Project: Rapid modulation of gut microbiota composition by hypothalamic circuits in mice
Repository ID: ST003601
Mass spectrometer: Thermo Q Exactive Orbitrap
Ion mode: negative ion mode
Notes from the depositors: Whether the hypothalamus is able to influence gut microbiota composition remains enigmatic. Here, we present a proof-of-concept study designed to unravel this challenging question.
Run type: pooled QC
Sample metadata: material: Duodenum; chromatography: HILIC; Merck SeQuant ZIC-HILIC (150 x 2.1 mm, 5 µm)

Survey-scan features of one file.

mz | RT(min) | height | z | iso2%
129.977 | 8.61 | 8.4e4 | - | -
201.065 | 8.61 | 8.2e4 | - | -
84.010 | 8.61 | 8.1e4 | - | -
142.983 | 8.61 | 8.1e4 | - | -
327.094 | 8.61 | 7.4e4 | - | -
125.001 | 8.61 | 5.9e4 | - | -
155.047 | 8.61 | 3.6e4 | - | -
132.014 | 8.61 | 3.5e4 | - | -
144.047 | 8.61 | 3.0e4 | - | -
403.202 | 8.61 | 2.8e4 | - | -
288.619 | 8.66 | 4.9e5 | 2 | -
242.052 | 8.66 | 3.8e5 | - | -
294.601 | 8.66 | 2.6e5 | - | -
248.922 | 8.66 | 2.5e5 | - | -
71.014 | 8.66 | 2.4e5 | - | -
187.943 | 8.66 | 2.1e5 | - | -
578.247 | 8.66 | 1.6e5 | - | -
272.062 | 8.66 | 1.4e5 | - | -
135.972 | 8.66 | 1.2e5 | - | -
229.938 | 8.66 | 9.9e4 | - | -
496.273 | 8.66 | 9.8e4 | - | -
227.141 | 8.66 | 9.2e4 | - | -
168.982 | 8.66 | 8.2e4 | - | -
442.267 | 8.66 | 7.9e4 | - | -
139.005 | 8.66 | 6.8e4 | - | -
100.005 | 8.66 | 5.9e4 | - | -
118.905 | 8.66 | 5.3e4 | - | -
116.908 | 8.66 | 5.0e4 | - | -
63.993 | 8.66 | 4.9e4 | - | -
249.942 | 8.66 | 4.9e4 | - | -
362.175 | 8.66 | 4.6e4 | - | -
172.027 | 8.66 | 4.3e4 | - | -
136.053 | 8.66 | 3.6e4 | - | -
82.972 | 8.72 | 4.6e5 | - | -
468.282 | 8.72 | 3.4e5 | 1 | -
159.880 | 8.72 | 1.2e5 | - | -
153.032 | 8.72 | 5.4e4 | - | -
90.986 | 8.72 | 5.0e4 | - | -
164.048 | 8.72 | 4.6e4 | - | -
117.057 | 8.72 | 4.3e4 | - | -
267.953 | 8.72 | 4.2e4 | - | -
69.009 | 8.72 | 3.5e4 | - | -
235.073 | 8.77 | 5.6e5 | - | -
366.181 | 8.77 | 5.3e5 | - | -
401.241 | 8.77 | 5.3e5 | 1 | -
68.996 | 8.77 | 4.8e5 | - | -
124.016 | 8.77 | 2.9e5 | - | -
687.540 | 8.77 | 2.1e5 | - | -
232.932 | 8.77 | 1.5e5 | - | -
354.126 | 8.77 | 1.4e5 | - | -
173.058 | 8.77 | 5.0e4 | - | -
127.941 | 8.77 | 3.2e4 | - | -
316.188 | 8.82 | 4.1e5 | - | -
343.199 | 8.82 | 3.1e5 | - | -
169.052 | 8.82 | 2.9e5 | - | -
379.176 | 8.82 | 2.7e5 | - | -
155.000 | 8.82 | 2.4e5 | - | -
145.015 | 8.82 | 2.3e5 | - | -
211.002 | 8.82 | 2.2e5 | - | -
162.833 | 8.82 | 1.8e5 | - | -
368.177 | 8.82 | 1.8e5 | - | -
160.836 | 8.82 | 1.7e5 | - | -
443.251 | 8.82 | 1.4e5 | - | -
191.020 | 8.82 | 1.4e5 | - | -
239.099 | 8.82 | 1.2e5 | - | -
92.011 | 8.82 | 8.1e4 | - | -
226.013 | 8.82 | 7.9e4 | - | -
390.171 | 8.82 | 6.9e4 | - | -
244.119 | 8.82 | 6.0e4 | - | -
91.012 | 8.82 | 5.7e4 | - | -
233.930 | 8.82 | 5.5e4 | - | -
325.239 | 8.82 | 4.1e4 | - | -
358.199 | 8.88 | 5.0e5 | - | -
192.034 | 8.88 | 4.7e5 | - | -
233.097 | 8.88 | 4.6e5 | - | -
237.101 | 8.88 | 4.0e5 | - | -
393.191 | 8.88 | 3.3e5 | - | -
223.900 | 8.88 | 2.9e5 | - | -
357.214 | 8.88 | 2.9e5 | 1 | -
244.067 | 8.88 | 2.8e5 | - | -
319.065 | 8.88 | 2.7e5 | - | -
174.047 | 8.88 | 2.5e5 | - | -
132.956 | 8.88 | 2.5e5 | - | -
228.011 | 8.88 | 2.4e5 | - | -
429.236 | 8.88 | 2.1e5 | - | -
208.986 | 8.88 | 1.7e5 | - | -
162.833 | 8.88 | 1.7e5 | - | -
245.007 | 8.88 | 1.5e5 | - | -
413.241 | 8.88 | 1.4e5 | - | -
176.044 | 8.88 | 1.3e5 | - | -
180.035 | 8.88 | 1.2e5 | - | -
425.163 | 8.88 | 1.2e5 | - | -
190.019 | 8.88 | 1.2e5 | - | -
395.188 | 8.88 | 1.1e5 | - | -
177.914 | 8.88 | 1.1e5 | - | -
498.292 | 8.88 | 1.1e5 | - | -
203.937 | 8.88 | 1.0e5 | - | -
340.110 | 8.88 | 1.0e5 | - | -
304.134 | 8.88 | 9.8e4 | - | -
298.177 | 8.88 | 9.7e4 | - | -
